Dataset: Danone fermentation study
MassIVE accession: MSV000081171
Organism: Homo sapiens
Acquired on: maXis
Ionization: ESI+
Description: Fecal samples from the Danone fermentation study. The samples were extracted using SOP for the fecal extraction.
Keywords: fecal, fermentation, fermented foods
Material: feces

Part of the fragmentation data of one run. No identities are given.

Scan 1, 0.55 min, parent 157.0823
(101.0399, 61);(106.9914, 116);(114.0435, 72);(127.0757, 53);(132.9744, 35);(138.0011, 42);(141.0558, 70);(141.0862, 77);(153.0306, 72);(157.0828, 1000)

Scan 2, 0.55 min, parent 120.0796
(78.9900, 61);(93.0657, 35);(96.9995, 65);(103.0549, 142);(120.0792, 1000)

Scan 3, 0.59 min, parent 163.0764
(84.9570, 89);(98.9754, 52);(99.0811, 60);(100.9874, 63);(105.0198, 132);(105.0349, 559);(120.0319, 54);(125.0939, 52);(131.9721, 66);(140.0378, 100);(146.0175, 75);(163.0750, 1000)

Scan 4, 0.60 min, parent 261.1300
(86.0944, 143);(138.9839, 88);(151.0234, 80);(157.0913, 85);(178.9707, 96);(187.0647, 77);(209.0647, 207);(233.0635, 149);(237.0557, 83);(238.9466, 85);(242.1495, 96);(243.1325, 273);(244.1297, 88);(261.1316, 1000)

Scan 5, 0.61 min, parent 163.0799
(95.0437, 139);(105.0135, 134);(105.0316, 1000);(106.0348, 225);(117.0556, 160);(119.0261, 128);(125.9868, 144);(127.0718, 118);(143.0338, 155)

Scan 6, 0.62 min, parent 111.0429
(77.9968, 96);(78.9960, 54);(84.0793, 73);(87.0003, 79);(95.9824, 56);(96.0069, 158);(99.0126, 85);(107.0107, 59);(111.0427, 1000)

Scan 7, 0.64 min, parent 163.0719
(105.0320, 387);(117.9770, 116);(119.0019, 96);(127.0338, 53);(134.9958, 56);(135.0420, 89);(140.0365, 99);(151.9539, 93);(163.0743, 1000)

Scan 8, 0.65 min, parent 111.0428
(77.9975, 74);(86.9898, 76);(88.9569, 96);(88.9993, 76);(96.0086, 123);(99.0126, 87);(105.0039, 96);(107.0073, 66);(111.0423, 1000)

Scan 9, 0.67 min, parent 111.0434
(86.9988, 106);(96.0023, 75);(97.0095, 96);(105.0051, 54);(111.0414, 1000)

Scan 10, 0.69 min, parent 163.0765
(83.0485, 50);(100.9653, 62);(105.0336, 1000);(117.0702, 74);(119.0019, 50);(130.0779, 62);(142.0528, 74);(145.0842, 38);(146.0533, 53);(149.0416, 88);(163.0744, 938)

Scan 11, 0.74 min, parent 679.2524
(166.0771, 48);(245.0344, 41);(247.0535, 36);(314.8950, 41);(337.1038, 493);(337.1546, 36);(346.8029, 38);(365.0615, 37);(365.1353, 1000);(366.1403, 282);(391.0651, 46);(530.9303, 37);(563.0748, 38);(602.0244, 43)

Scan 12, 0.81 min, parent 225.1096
(127.0752, 121);(141.0511, 93);(149.0974, 103);(151.0758, 121);(159.0350, 103);(165.0602, 100);(165.0961, 103);(166.0280, 131);(172.9549, 110);(178.0412, 110);(188.0707, 83);(189.1254, 100);(212.9453, 107);(225.1087, 1000)

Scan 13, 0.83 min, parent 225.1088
(87.0444, 102);(113.9621, 80);(127.1121, 102);(128.9846, 89);(141.9584, 195);(144.0407, 102);(144.1258, 80);(151.0719, 77);(176.9972, 125);(182.0430, 99);(191.0402, 80);(209.1226, 80);(220.0455, 93);(225.1107, 1000)

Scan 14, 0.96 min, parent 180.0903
(107.0792, 83);(109.0403, 101);(135.0602, 75);(143.0465, 73);(157.0854, 148);(162.0623, 112);(162.0824, 158);(164.0801, 127);(165.8223, 86);(168.0884, 171);(170.0588, 96);(171.0841, 1000);(174.1115, 75);(180.0887, 624)

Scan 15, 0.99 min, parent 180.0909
(83.0276, 81);(111.0208, 78);(118.0459, 145);(127.0524, 96);(139.0776, 107);(139.9576, 87);(143.1039, 191);(151.0681, 96);(155.0421, 107);(162.8450, 87);(163.0299, 101);(171.0850, 1000);(172.0912, 78);(180.0914, 997)

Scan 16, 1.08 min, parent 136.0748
(91.0531, 57);(93.0426, 64);(93.0663, 77);(113.0331, 73);(118.0567, 80);(118.9433, 70);(124.0153, 70);(136.0713, 1000)

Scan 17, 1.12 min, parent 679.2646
(189.9050, 51);(209.0157, 51);(228.0835, 45);(258.9536, 41);(311.8153, 40);(337.1016, 497);(338.1052, 261);(365.1363, 1000);(366.1431, 207);(413.1100, 45);(469.0519, 40);(480.4969, 57);(487.3568, 41);(518.0436, 51)

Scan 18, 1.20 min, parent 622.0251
(127.0326, 53);(161.0669, 53);(241.8122, 68);(256.9948, 61);(329.9556, 100);(337.1045, 186);(338.1080, 102);(357.0897, 59);(395.9485, 88);(441.0300, 80);(456.0002, 72);(489.3550, 68);(540.0011, 57);(622.0287, 1000)

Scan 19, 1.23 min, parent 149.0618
(93.0186, 22);(104.9952, 15);(105.0098, 15);(105.0325, 365);(106.0305, 17);(107.0463, 14);(113.9645, 14);(117.0284, 25);(126.0252, 26);(126.0480, 22);(134.0973, 17);(135.0508, 14);(145.0143, 14);(149.0590, 1000)

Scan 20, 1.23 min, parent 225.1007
(97.9646, 824);(105.0311, 735);(136.1106, 912);(141.0882, 1000);(142.9560, 559);(185.9935, 559);(200.9861, 676);(201.0093, 500);(201.8214, 882);(202.0213, 912);(204.1887, 559);(204.2149, 529);(207.1049, 618)

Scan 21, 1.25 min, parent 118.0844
(117.9535, 134);(118.0559, 79);(118.0838, 1000)

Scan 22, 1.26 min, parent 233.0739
(105.0360, 128);(114.1092, 63);(121.0664, 74);(160.9344, 56);(168.0353, 43);(176.9891, 44);(179.0026, 130);(181.0567, 61);(189.0416, 41);(192.9758, 35);(197.0136, 91);(209.0221, 63);(209.0749, 76);(233.0777, 1000)

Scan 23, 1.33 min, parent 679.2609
(132.1110, 34);(233.9081, 36);(243.1045, 32);(244.0683, 34);(337.1052, 369);(338.1077, 43);(365.1329, 1000);(366.1385, 184);(367.1422, 76);(406.0290, 45);(565.4930, 43);(569.5088, 48);(611.7062, 33);(632.8980, 38)

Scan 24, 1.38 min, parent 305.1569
(97.0386, 81);(109.0730, 98);(130.0864, 94);(160.9916, 88);(174.0547, 81);(174.1180, 91);(181.0726, 88);(187.0639, 81);(239.9768, 101);(263.0204, 130);(287.1458, 104);(289.2678, 85);(291.0787, 107);(305.1550, 1000)

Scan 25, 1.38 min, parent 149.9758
(95.0495, 144);(99.0016, 108);(105.0315, 937);(106.0333, 243);(107.0834, 86);(109.0603, 126);(122.0160, 108);(126.9728, 131);(132.0030, 243);(132.8626, 90);(134.9477, 77);(140.9448, 81);(149.9755, 1000)

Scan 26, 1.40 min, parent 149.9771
(77.0338, 101);(84.9605, 105);(95.0457, 109);(98.9726, 89);(105.0299, 801);(106.0350, 206);(121.9677, 85);(127.9821, 85);(132.0030, 89);(134.0616, 146);(134.9588, 81);(138.0375, 113);(149.9762, 1000)

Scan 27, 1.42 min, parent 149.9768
(77.0403, 228);(79.0536, 235);(89.0639, 147);(93.1171, 125);(95.0476, 92);(96.0506, 92);(105.0331, 511);(105.0706, 96);(110.0079, 154);(120.0314, 140);(126.9689, 88);(126.9883, 132);(131.9763, 114);(149.9773, 1000)

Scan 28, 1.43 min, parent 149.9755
(86.9635, 72);(96.0498, 68);(104.0065, 76);(105.0301, 733);(106.0368, 295);(115.0068, 127);(121.0744, 135);(123.0412, 72);(132.0014, 104);(141.0875, 68);(149.9764, 1000)

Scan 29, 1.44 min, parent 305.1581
(145.0858, 84);(165.1295, 90);(180.0727, 151);(191.1068, 94);(199.0623, 117);(237.0480, 107);(244.0350, 137);(244.0827, 117);(256.0769, 97);(265.0576, 97);(281.0882, 100);(298.1140, 94);(303.0840, 141);(305.1579, 1000)

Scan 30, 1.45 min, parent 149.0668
(80.9948, 192);(84.9564, 169);(91.0570, 130);(105.0319, 1000);(113.9691, 169);(119.0835, 169);(122.0180, 124);(133.9889, 192);(139.0508, 124)
